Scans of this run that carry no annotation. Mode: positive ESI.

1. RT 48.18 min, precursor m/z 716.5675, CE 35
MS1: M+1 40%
m/z          intensity
-------------------------
429.246      39
460.258      39
466.150      26
492.425      31
536.596      42
554.645      33
573.468      100
576.546      27
604.372      59
618.412      38

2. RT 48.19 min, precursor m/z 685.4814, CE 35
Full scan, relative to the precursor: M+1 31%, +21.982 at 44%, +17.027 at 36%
m/z          intensity
-------------------------
313.235      21
319.216      21
334.084      26
424.378      16
509.836      16
573.453      100
587.444      68
591.439      17
625.565      25
666.983      15

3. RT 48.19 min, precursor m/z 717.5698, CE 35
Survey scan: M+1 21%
m/z          intensity
-------------------------
441.306      27
446.109      66
517.414      27
545.415      21
574.465      23
588.706      23
602.539      28
605.325      100
619.586      75
699.662      33

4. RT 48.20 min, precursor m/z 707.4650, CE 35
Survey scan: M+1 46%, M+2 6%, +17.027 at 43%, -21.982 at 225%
m/z          intensity
-------------------------
399.370      4
439.468      5
573.336      6
595.496      100
609.323      10
613.682      5
671.690      4

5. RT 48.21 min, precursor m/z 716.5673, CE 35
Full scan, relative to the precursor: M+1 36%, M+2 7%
m/z          intensity
-------------------------
431.486      13
491.567      100
492.402      10
501.063      11
553.945      16
573.620      35
590.552      18
598.256      10
604.507      19
642.187      9

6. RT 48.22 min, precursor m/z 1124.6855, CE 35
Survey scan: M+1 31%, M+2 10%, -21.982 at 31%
m/z          intensity
-------------------------
994.636      6
995.642      6
1038.724     4
1065.629     69
1066.586     100
1096.722     4
1105.778     19
1106.689     22

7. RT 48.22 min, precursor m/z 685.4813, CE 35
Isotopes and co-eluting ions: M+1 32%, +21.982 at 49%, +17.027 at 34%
m/z          intensity
-------------------------
271.267      11
448.771      22
458.190      15
468.197      19
564.755      18
573.500      100
627.394      13
648.069      26
653.117      17
667.356      18

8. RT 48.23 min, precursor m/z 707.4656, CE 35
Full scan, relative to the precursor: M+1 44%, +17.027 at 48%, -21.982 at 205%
m/z          intensity
-------------------------
521.516      7
594.250      5
595.493      100
609.253      6
613.500      5

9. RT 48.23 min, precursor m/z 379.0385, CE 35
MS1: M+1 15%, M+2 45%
m/z          intensity
-------------------------
309.977      32
310.946      100

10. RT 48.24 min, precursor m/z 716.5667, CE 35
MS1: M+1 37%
m/z          intensity
-------------------------
536.603      13
554.376      100
573.417      26

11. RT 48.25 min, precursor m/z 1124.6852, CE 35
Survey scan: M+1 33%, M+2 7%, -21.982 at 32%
m/z          intensity
-------------------------
994.628      7
995.720      5
1037.665     3
1038.762     4
1065.643     100
1066.635     89
1095.622     4
1096.619     4
1105.642     22
1106.601     24

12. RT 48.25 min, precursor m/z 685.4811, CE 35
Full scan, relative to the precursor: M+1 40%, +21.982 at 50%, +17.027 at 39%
m/z          intensity
-------------------------
325.932      32
472.771      44
513.427      31
525.445      47
555.617      100
573.258      51
591.572      59
621.363      51
642.708      36
667.664      29

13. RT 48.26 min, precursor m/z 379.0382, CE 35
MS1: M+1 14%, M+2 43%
m/z          intensity
-------------------------
309.961      32
310.953      100

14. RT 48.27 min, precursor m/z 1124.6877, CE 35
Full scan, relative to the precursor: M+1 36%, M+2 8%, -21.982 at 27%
m/z          intensity
-------------------------
994.703      6
995.627      6
1038.746     4
1065.610     63
1066.630     100
1096.594     5
1105.624     15
1106.599     24

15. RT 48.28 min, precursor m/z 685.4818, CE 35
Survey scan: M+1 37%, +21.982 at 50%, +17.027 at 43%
m/z          intensity
-------------------------
461.432      22
473.163      30
486.763      29
491.080      28
573.596      100
625.546      24
627.489      92
651.499      21
666.794      56
667.482      44

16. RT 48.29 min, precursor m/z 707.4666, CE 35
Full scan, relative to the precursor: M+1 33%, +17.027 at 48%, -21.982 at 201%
m/z          intensity
-------------------------
451.195      6
469.482      5
521.312      4
573.590      4
595.476      100
613.578      6

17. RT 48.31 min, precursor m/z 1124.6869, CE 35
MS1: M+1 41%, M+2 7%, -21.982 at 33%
m/z          intensity
-------------------------
994.601      7
995.625      7
1037.681     3
1038.700     4
1065.674     100
1066.651     84
1095.619     4
1096.755     3
1105.668     25
1106.633     24

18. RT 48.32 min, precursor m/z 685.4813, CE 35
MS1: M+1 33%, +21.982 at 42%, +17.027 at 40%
m/z          intensity
-------------------------
331.381      25
442.231      24
458.198      25
474.304      61
487.081      20
573.603      100
605.788      35
658.399      26
666.815      33
667.691      47

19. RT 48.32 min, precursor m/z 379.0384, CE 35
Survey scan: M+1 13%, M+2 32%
m/z          intensity
-------------------------
310.004      33
310.976      100

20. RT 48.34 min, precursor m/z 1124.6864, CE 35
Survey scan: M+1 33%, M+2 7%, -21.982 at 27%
m/z          intensity
-------------------------
994.609      8
995.707      8
1037.760     4
1038.804     4
1065.678     98
1066.676     100
1095.644     4
1096.732     3
1105.657     22
1106.621     25

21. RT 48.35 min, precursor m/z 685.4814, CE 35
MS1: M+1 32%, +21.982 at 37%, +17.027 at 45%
m/z          intensity
-------------------------
317.321      96
573.414      74
583.354      39
587.360      61
599.703      100
611.451      41
617.399      88
625.542      47
644.210      50
666.816      76

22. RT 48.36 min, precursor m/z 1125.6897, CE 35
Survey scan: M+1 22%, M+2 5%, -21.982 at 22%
m/z          intensity
-------------------------
995.667      6
996.658      7
1038.704     3
1039.656     4
1066.608     93
1067.647     100
1096.636     3
1097.633     4
1106.618     18
1107.714     28

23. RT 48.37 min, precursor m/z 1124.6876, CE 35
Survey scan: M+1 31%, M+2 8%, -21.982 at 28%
m/z          intensity
-------------------------
994.576      7
995.674      6
1037.757     4
1065.681     91
1066.624     100
1095.773     3
1096.703     4
1105.678     21
1106.659     23

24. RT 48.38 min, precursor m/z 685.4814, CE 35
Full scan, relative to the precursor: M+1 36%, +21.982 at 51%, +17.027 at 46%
m/z          intensity
-------------------------
317.336      73
334.972      28
423.378      44
536.416      25
573.249      100
625.451      30
627.043      40
629.651      27
666.748      78
667.693      60

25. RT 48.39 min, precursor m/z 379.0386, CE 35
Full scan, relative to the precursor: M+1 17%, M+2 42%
m/z          intensity
-------------------------
309.996      31
310.969      100

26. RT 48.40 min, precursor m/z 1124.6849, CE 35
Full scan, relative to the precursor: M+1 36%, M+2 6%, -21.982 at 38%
m/z          intensity
-------------------------
994.599      5
995.635      7
1038.656     4
1065.692     73
1066.652     100
1096.595     4
1105.647     16
1106.604     25

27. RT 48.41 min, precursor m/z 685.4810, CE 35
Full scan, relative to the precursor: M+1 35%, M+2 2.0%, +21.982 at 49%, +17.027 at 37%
m/z          intensity
-------------------------
335.277      35
474.687      31
510.388      24
573.404      100
587.528      50
591.972      18
597.284      21
627.431      25
653.376      83
667.368      91

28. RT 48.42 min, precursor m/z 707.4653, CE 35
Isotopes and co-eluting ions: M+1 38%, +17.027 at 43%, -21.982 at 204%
m/z          intensity
-------------------------
451.370      7
521.627      5
573.476      5
595.461      100

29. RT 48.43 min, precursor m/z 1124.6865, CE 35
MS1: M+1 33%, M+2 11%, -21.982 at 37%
m/z          intensity
-------------------------
994.500      8
995.579      6
1037.666     4
1065.589     100
1066.606     91
1095.627     4
1096.721     3
1105.726     24
1106.639     25

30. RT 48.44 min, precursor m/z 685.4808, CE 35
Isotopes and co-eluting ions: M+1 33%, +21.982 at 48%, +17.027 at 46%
m/z          intensity
-------------------------
326.903      56
351.329      76
376.875      87
399.397      43
404.304      77
473.261      100
573.181      94
627.487      57
643.874      52
666.116      48

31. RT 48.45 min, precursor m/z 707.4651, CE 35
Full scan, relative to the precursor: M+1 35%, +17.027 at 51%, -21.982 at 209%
m/z          intensity
-------------------------
469.392      5
521.644      5
573.064      8
595.468      100
613.604      4

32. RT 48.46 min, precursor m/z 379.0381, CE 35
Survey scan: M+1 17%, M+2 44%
m/z          intensity
-------------------------
309.995      34
310.995      100

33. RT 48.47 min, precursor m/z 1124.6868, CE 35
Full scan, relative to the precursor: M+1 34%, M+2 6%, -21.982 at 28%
m/z          intensity
-------------------------
994.586      8
995.674      6
1037.640     3
1038.582     4
1065.689     100
1066.631     88
1095.692     3
1096.731     3
1105.666     22
1106.612     26

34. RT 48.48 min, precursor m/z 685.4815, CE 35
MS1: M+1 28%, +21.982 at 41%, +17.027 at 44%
m/z          intensity
-------------------------
314.737      28
475.478      47
555.447      24
558.473      33
573.410      100
622.182      23
627.769      41
644.586      18
654.450      28
667.328      41

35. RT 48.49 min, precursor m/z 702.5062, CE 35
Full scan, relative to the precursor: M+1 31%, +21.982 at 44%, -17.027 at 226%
m/z          intensity
-------------------------
390.062      17
425.319      57
431.196      39
491.588      22
497.176      19
519.100      55
575.272      25
589.677      24
658.211      100
684.844      100

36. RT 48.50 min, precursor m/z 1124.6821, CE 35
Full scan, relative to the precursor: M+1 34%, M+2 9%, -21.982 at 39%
m/z          intensity
-------------------------
994.611      8
995.594      6
1038.702     4
1065.653     100
1066.653     89
1105.669     24
1106.643     25

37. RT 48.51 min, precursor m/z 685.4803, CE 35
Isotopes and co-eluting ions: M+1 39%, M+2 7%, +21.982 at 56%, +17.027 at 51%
m/z          intensity
-------------------------
313.294      62
316.330      80
367.216      100
413.477      75
426.520      67
429.321      90
474.353      85
506.525      100
622.355      91
627.426      68

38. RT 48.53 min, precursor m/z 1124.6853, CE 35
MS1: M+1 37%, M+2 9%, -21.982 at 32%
m/z          intensity
-------------------------
994.613      6
995.738      7
1038.650     4
1065.664     86
1066.598     100
1095.655     3
1105.645     19
1106.631     24

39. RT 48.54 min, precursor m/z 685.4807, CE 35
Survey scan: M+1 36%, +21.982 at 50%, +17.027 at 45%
m/z          intensity
-------------------------
277.205      21
317.164      67
319.280      21
474.552      43
555.380      31
573.498      100
587.371      35
625.684      63
626.553      41
667.248      31

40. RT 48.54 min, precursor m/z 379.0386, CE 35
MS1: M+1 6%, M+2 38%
m/z          intensity
-------------------------
309.970      30
310.966      100

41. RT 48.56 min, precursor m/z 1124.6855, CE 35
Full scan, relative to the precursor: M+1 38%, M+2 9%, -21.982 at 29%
m/z          intensity
-------------------------
994.625      7
995.698      6
1037.688     4
1038.711     4
1065.678     87
1066.657     100
1095.552     3
1096.606     4
1105.657     19
1106.607     25

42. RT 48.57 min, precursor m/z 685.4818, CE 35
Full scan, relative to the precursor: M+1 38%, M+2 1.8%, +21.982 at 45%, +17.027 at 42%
m/z          intensity
-------------------------
317.376      21
409.350      23
440.221      22
461.352      20
513.766      36
573.526      100
587.403      29
653.409      29
667.644      34
668.364      25

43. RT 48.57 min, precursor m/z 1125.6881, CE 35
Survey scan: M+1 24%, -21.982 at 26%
m/z          intensity
-------------------------
995.578      6
996.702      5
1038.663     3
1039.733     3
1066.647     100
1067.630     74
1096.658     3
1106.654     22
1107.679     20

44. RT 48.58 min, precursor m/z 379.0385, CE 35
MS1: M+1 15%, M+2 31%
m/z          intensity
-------------------------
309.983      31
310.964      100

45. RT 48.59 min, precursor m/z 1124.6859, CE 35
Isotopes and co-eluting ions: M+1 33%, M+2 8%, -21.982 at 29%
m/z          intensity
-------------------------
994.556      7
995.664      6
1037.653     3
1038.665     4
1065.706     91
1066.657     100
1095.622     3
1096.751     4
1105.665     20
1106.672     24

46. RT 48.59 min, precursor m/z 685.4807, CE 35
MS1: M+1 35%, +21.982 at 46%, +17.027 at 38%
m/z          intensity
-------------------------
408.256      44
573.652      100
583.055      43
587.521      60
622.405      37
626.568      39
628.489      41
639.549      34
667.552      42
668.807      33

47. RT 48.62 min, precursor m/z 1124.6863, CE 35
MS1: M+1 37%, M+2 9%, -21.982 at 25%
m/z          intensity
-------------------------
994.582      6
995.729      8
1037.750     4
1038.692     4
1065.687     82
1066.641     100
1096.575     5
1105.646     19
1106.660     26

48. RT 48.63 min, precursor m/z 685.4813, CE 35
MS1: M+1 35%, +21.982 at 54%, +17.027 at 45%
m/z          intensity
-------------------------
317.188      46
367.343      48
522.177      33
535.352      35
558.097      26
573.277      100
575.495      32
587.413      59
626.512      85
666.409      55

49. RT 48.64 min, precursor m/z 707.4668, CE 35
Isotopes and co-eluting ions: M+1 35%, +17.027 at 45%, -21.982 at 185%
m/z          intensity
-------------------------
447.075      5
503.542      8
573.323      8
573.989      3
594.961      8
595.583      100

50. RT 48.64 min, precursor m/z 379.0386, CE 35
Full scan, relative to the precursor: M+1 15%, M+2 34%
m/z          intensity
-------------------------
309.993      32
310.987      100

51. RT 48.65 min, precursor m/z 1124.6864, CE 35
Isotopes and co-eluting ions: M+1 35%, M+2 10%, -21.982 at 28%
m/z          intensity
-------------------------
994.694      6
995.610      7
1038.586     3
1065.654     67
1066.635     100
1096.669     4
1105.694     16
1106.668     22

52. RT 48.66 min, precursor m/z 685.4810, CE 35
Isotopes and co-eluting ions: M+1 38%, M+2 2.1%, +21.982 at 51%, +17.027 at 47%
m/z          intensity
-------------------------
317.320      100
431.342      56
572.566      50
573.367      44
587.355      53
591.446      43
601.436      80
642.861      89
657.271      43
666.982      74

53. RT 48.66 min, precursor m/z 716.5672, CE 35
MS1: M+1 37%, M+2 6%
m/z          intensity
-------------------------
436.076      13
437.215      27
438.285      100
520.552      22
554.522      26
573.483      19
604.331      24
618.660      20
697.464      13
698.386      23

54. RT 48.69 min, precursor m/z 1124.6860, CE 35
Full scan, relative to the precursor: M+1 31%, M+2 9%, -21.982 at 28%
m/z          intensity
-------------------------
994.609      7
995.611      7
1038.612     4
1065.673     80
1066.658     100
1096.740     3
1105.698     18
1106.648     24

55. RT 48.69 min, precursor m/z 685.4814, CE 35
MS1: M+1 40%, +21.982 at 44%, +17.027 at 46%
m/z          intensity
-------------------------
251.067      41
370.338      28
436.100      34
499.463      34
513.594      37
573.205      71
587.556      100
597.264      33
629.354      29
667.816      93

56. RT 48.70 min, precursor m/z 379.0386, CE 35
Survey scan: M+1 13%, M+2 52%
m/z          intensity
-------------------------
309.969      33
310.955      100

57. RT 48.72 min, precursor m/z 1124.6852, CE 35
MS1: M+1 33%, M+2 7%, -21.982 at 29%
m/z          intensity
-------------------------
994.639      6
995.669      7
1037.652     3
1038.636     3
1065.615     75
1066.633     100
1096.758     5
1105.631     17
1106.610     25

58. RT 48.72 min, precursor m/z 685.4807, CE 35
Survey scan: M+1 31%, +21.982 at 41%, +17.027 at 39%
m/z          intensity
-------------------------
260.979      23
357.940      43
429.229      22
441.389      48
473.197      32
570.473      44
573.557      100
587.538      23
605.554      19
667.456      29

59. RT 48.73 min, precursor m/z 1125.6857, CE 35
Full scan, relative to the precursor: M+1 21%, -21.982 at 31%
m/z          intensity
-------------------------
995.655      8
996.634      5
1039.653     3
1065.965     16
1066.687     100
1067.639     78
1096.571     4
1097.676     4
1106.613     25
1107.712     21

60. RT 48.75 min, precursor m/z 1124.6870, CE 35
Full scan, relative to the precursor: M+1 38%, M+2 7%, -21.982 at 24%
m/z          intensity
-------------------------
994.569      8
995.683      7
1037.767     4
1038.717     4
1065.689     91
1066.641     100
1096.661     4
1105.686     22
1106.668     24

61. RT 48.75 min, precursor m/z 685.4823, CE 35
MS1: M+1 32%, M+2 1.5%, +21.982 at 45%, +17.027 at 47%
m/z          intensity
-------------------------
262.938      22
317.122      63
463.260      24
472.143      24
473.332      67
573.430      100
587.405      77
625.296      47
667.070      88
668.457      20

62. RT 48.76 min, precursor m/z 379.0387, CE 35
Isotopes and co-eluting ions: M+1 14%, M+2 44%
m/z          intensity
-------------------------
309.991      32
310.952      100

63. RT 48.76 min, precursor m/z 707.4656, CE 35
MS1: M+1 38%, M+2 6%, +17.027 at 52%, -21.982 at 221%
m/z          intensity
-------------------------
479.065      3
539.523      4
573.078      4
595.384      100
613.589      5
689.732      5

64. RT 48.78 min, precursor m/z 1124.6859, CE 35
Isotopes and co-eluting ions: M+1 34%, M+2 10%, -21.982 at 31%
m/z          intensity
-------------------------
994.635      6
995.647      7
1037.629     4
1038.744     3
1065.636     77
1066.632     100
1096.675     3
1105.782     22
1106.682     20

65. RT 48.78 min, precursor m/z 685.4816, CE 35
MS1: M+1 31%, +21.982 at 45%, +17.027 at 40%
m/z          intensity
-------------------------
317.114      16
473.214      11
543.711      14
573.494      100
605.139      17
625.727      12
627.534      16
638.905      25
643.270      10
667.413      23

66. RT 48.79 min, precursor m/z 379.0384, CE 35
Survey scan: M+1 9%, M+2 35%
m/z          intensity
-------------------------
309.996      33
310.977      100

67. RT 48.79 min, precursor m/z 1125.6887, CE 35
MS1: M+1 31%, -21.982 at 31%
m/z          intensity
-------------------------
995.661      5
996.591      7
1038.487     3
1039.554     5
1065.752     6
1066.790     95
1067.667     100
1097.704     4
1106.703     17
1107.694     28

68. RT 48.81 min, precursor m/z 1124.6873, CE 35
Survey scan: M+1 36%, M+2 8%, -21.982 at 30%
m/z          intensity
-------------------------
994.556      7
995.666      8
1037.697     4
1038.651     5
1065.681     94
1066.654     100
1096.659     4
1105.684     23
1106.664     27

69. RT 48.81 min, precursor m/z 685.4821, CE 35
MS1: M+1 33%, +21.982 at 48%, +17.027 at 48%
m/z          intensity
-------------------------
375.313      59
409.229      67
599.843      54
613.286      78
626.204      97
627.447      100
641.676      85
658.534      73
667.101      83
668.688      86

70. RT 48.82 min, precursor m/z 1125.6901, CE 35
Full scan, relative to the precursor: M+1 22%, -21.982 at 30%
m/z          intensity
-------------------------
995.646      7
996.688      4
1038.569     4
1066.637     100
1067.641     69
1096.649     4
1106.663     23
1107.695     18

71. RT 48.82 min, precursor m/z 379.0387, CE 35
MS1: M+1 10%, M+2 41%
m/z          intensity
-------------------------
309.977      30
311.044      100

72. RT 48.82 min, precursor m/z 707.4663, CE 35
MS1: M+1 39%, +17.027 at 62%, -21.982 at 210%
m/z          intensity
-------------------------
450.923      4
521.478      3
539.520      3
573.434      14
594.918      7
595.532      100
689.622      7

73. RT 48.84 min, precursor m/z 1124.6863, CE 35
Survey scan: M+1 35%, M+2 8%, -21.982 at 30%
m/z          intensity
-------------------------
994.595      7
995.615      6
1038.691     4
1065.673     100
1066.632     89
1095.670     5
1096.726     3
1105.704     22
1106.668     23

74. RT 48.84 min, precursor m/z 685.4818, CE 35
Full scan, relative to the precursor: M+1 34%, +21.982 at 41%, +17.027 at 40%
m/z          intensity
-------------------------
346.149      31
416.272      28
429.680      30
499.435      100
518.516      26
573.576      63
627.278      34
636.138      27
666.809      28
667.561      27

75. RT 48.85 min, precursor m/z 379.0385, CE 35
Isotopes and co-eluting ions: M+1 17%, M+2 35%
m/z          intensity
-------------------------
309.988      31
310.974      100

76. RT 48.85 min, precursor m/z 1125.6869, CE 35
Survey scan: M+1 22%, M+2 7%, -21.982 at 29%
m/z          intensity
-------------------------
995.627      7
996.677      5
1038.756     3
1065.993     12
1066.678     100
1067.642     88
1096.652     5
1097.772     3
1106.630     24
1107.662     23

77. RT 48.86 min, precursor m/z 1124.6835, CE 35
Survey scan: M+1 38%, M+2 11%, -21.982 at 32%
m/z          intensity
-------------------------
994.594      6
995.620      6
1038.644     3
1065.656     81
1066.628     100
1095.626     3
1096.625     4
1105.628     19
1106.613     25

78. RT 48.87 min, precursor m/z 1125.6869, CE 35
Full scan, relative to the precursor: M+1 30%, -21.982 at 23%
m/z          intensity
-------------------------
995.639      7
996.607      5
1038.738     4
1066.612     100
1067.659     83
1096.703     4
1106.635     23
1107.657     19

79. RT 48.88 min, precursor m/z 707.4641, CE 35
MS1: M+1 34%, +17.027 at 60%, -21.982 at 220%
m/z          intensity
-------------------------
447.220      3
497.401      4
595.491      100
613.425      4

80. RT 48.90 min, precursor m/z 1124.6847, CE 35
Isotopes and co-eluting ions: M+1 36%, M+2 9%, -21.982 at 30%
m/z          intensity
-------------------------
994.546      8
995.572      7
1037.669     5
1038.677     4
1065.697     100
1066.636     91
1095.597     3
1096.703     3
1105.662     25
1106.665     24

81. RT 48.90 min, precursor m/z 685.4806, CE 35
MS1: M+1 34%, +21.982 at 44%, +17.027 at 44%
m/z          intensity
-------------------------
282.190      39
347.354      31
367.288      23
379.434      21
429.145      21
510.484      20
523.805      21
573.431      100
653.753      23
667.451      77

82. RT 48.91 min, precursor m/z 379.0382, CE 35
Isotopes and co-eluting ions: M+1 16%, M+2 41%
m/z          intensity
-------------------------
310.147      45
311.004      100

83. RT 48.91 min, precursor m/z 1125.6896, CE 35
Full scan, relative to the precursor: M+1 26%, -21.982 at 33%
m/z          intensity
-------------------------
995.670      6
996.764      5
1066.590     100
1067.641     81
1096.611     4
1097.726     3
1106.630     21
1107.676     21

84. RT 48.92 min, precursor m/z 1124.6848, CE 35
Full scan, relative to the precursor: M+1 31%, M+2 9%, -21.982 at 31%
m/z          intensity
-------------------------
994.590      8
995.668      6
1038.699     4
1065.671     100
1066.655     81
1095.639     3
1096.608     3
1105.664     23
1106.651     21

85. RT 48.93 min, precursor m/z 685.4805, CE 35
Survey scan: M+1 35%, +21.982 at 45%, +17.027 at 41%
m/z          intensity
-------------------------
425.441      34
473.536      15
536.328      20
537.404      14
555.303      19
573.501      100
641.721      19
657.108      18
666.232      25
668.859      30

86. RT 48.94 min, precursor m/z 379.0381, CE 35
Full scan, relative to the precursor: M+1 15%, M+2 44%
m/z          intensity
-------------------------
309.932      29
310.925      100

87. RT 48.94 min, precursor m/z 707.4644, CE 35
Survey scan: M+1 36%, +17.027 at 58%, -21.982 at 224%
m/z          intensity
-------------------------
573.406      5
595.445      100

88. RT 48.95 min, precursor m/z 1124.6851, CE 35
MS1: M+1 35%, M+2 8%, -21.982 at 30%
m/z          intensity
-------------------------
994.570      7
995.621      8
1037.600     3
1038.704     5
1065.682     100
1066.624     100
1095.655     4
1096.686     3
1105.646     22
1106.648     29

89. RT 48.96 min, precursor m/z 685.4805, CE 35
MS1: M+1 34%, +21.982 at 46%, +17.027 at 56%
m/z          intensity
-------------------------
365.705      29
370.220      24
407.110      30
414.485      26
442.010      18
473.435      42
567.627      28
573.347      100
653.559      22
667.406      78

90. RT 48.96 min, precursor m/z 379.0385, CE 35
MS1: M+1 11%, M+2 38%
m/z          intensity
-------------------------
310.027      35
310.979      100

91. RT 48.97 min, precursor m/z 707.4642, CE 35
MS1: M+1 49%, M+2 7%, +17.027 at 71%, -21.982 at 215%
m/z          intensity
-------------------------
594.841      4
595.471      100
608.980      3
613.448      4

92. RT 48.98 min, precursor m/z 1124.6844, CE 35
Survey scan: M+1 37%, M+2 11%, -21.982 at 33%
m/z          intensity
-------------------------
994.638      7
995.726      6
1038.680     5
1065.673     94
1066.649     100
1096.761     5
1105.703     20
1106.700     26

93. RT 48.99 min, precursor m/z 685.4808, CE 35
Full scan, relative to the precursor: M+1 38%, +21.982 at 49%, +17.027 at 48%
m/z          intensity
-------------------------
381.151      34
432.655      32
541.422      26
573.484      85
582.676      26
587.399      100
605.714      51
611.305      29
642.839      31
666.373      50

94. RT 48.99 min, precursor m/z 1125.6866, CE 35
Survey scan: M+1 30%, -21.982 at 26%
m/z          intensity
-------------------------
995.589      7
996.619      6
1039.676     4
1066.598     100
1067.647     91
1096.662     4
1097.678     4
1106.649     22
1107.748     24

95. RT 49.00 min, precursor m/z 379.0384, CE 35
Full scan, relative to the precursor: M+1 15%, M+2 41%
m/z          intensity
-------------------------
310.020      29
310.997      100

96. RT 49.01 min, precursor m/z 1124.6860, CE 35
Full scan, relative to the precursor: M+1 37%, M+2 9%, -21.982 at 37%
m/z          intensity
-------------------------
994.591      7
995.619      6
1037.631     4
1038.689     4
1065.686     100
1066.651     87
1095.673     4
1105.676     23
1106.651     23

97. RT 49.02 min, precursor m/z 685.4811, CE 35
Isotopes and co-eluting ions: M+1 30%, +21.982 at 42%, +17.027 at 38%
m/z          intensity
-------------------------
398.984      10
451.999      14
555.150      18
573.558      100
587.398      27
627.129      10
627.828      21
642.671      13
667.063      45
668.108      11

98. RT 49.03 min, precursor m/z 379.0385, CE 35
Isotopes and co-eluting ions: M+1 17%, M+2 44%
m/z          intensity
-------------------------
310.021      37
310.988      100

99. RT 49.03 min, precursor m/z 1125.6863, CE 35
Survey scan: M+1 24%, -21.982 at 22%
m/z          intensity
-------------------------
995.675      7
996.732      4
1038.668     3
1066.618     100
1067.630     51
1096.615     3
1106.608     22
1107.667     13

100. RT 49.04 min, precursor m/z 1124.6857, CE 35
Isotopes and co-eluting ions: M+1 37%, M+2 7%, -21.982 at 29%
m/z          intensity
-------------------------
994.653      4
995.653      7
1038.608     4
1065.656     50
1066.611     100
1096.695     4
1105.664     12
1106.618     27

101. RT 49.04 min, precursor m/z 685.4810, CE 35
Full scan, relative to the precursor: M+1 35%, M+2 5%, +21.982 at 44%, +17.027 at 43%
m/z          intensity
-------------------------
419.401      29
492.964      13
572.482      23
573.329      100
586.608      19
601.338      24
625.548      13
626.402      21
666.844      58
667.797      32

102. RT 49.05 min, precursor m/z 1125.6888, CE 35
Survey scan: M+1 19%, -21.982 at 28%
m/z          intensity
-------------------------
995.697      6
996.644      7
1039.683     3
1066.132     18
1066.864     68
1067.690     100
1097.644     4
1106.685     15
1107.683     28

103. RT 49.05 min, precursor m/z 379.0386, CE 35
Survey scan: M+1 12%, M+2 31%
m/z          intensity
-------------------------
309.981      32
310.967      100

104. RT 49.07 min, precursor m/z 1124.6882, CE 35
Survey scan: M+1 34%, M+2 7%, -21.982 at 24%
m/z          intensity
-------------------------
994.583      7
995.699      7
1038.708     5
1065.658     100
1066.649     98
1095.713     4
1096.828     3
1105.620     23
1106.614     25

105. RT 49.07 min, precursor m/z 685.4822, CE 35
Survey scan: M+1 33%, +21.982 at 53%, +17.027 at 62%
m/z          intensity
-------------------------
317.285      22
343.149      9
359.745      16
541.553      11
573.267      100
587.010      12
625.244      13
626.750      22
666.660      9
667.575      37

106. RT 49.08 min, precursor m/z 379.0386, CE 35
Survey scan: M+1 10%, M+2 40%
m/z          intensity
-------------------------
310.004      32
311.042      100

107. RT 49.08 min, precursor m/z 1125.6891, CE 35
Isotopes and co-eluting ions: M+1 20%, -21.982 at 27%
m/z          intensity
-------------------------
995.624      6
996.715      5
1066.583     100
1067.652     65
1096.614     4
1106.629     23
1107.731     16

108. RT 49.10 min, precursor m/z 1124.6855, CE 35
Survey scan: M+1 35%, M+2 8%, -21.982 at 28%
m/z          intensity
-------------------------
994.532      6
995.554      6
1038.594     5
1065.677     78
1066.673     100
1096.785     4
1105.682     15
1106.669     27

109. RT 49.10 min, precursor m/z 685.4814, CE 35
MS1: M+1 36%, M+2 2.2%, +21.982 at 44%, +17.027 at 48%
m/z          intensity
-------------------------
349.238      29
429.999      43
473.814      24
572.936      39
573.583      48
587.444      37
613.643      30
625.461      62
667.002      64
667.703      100

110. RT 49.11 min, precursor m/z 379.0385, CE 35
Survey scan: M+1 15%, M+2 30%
m/z          intensity
-------------------------
309.934      34
310.955      100

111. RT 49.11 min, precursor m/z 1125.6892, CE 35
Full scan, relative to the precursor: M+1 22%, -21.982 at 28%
m/z          intensity
-------------------------
995.580      9
996.662      4
1039.695     3
1066.588     100
1067.665     72
1096.597     4
1106.653     23
1107.653     18

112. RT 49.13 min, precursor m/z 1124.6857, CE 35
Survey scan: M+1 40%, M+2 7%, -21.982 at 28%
m/z          intensity
-------------------------
994.594      8
995.703      7
1038.613     4
1065.670     100
1066.671     91
1095.691     4
1096.762     3
1105.721     24
1106.679     24

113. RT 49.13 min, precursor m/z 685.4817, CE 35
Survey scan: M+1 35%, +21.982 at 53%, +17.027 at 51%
m/z          intensity
-------------------------
319.390      24
320.391      16
390.822      20
400.299      20
403.408      26
573.404      100
627.445      89
630.874      28
652.987      16
667.464      48

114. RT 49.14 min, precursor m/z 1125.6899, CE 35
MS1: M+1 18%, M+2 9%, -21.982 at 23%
m/z          intensity
-------------------------
995.581      6
996.604      6
1038.645     3
1039.613     3
1066.629     83
1067.649     100
1097.667     4
1106.670     17
1107.789     26

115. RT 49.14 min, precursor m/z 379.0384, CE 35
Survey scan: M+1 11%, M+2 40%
m/z          intensity
-------------------------
310.019      29
310.976      100

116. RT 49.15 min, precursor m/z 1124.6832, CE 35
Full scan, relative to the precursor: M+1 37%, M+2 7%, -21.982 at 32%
m/z          intensity
-------------------------
994.629      5
995.713      7
1038.679     4
1065.689     83
1066.657     100
1096.733     4
1105.671     19
1106.674     26

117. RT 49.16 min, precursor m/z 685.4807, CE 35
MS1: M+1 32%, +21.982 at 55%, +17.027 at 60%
m/z          intensity
-------------------------
284.979      100
317.150      94
373.397      55
474.418      60
573.146      88
573.758      56
587.511      93
625.595      87
642.459      95
649.690      71

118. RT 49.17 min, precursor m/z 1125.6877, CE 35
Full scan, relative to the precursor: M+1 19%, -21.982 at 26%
m/z          intensity
-------------------------
995.635      8
996.631      7
1039.760     4
1066.101     22
1066.703     84
1067.647     100
1096.603     4
1097.738     3
1106.619     21
1107.669     29

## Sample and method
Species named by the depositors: Brassica oleracea var. capitata
Mass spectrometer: LTQ-FT (Thermo Fisher Scientific)
This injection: cultivar: Hatukoi; organism: Brassica oleracea var. capitata; tissue: leaf
Study: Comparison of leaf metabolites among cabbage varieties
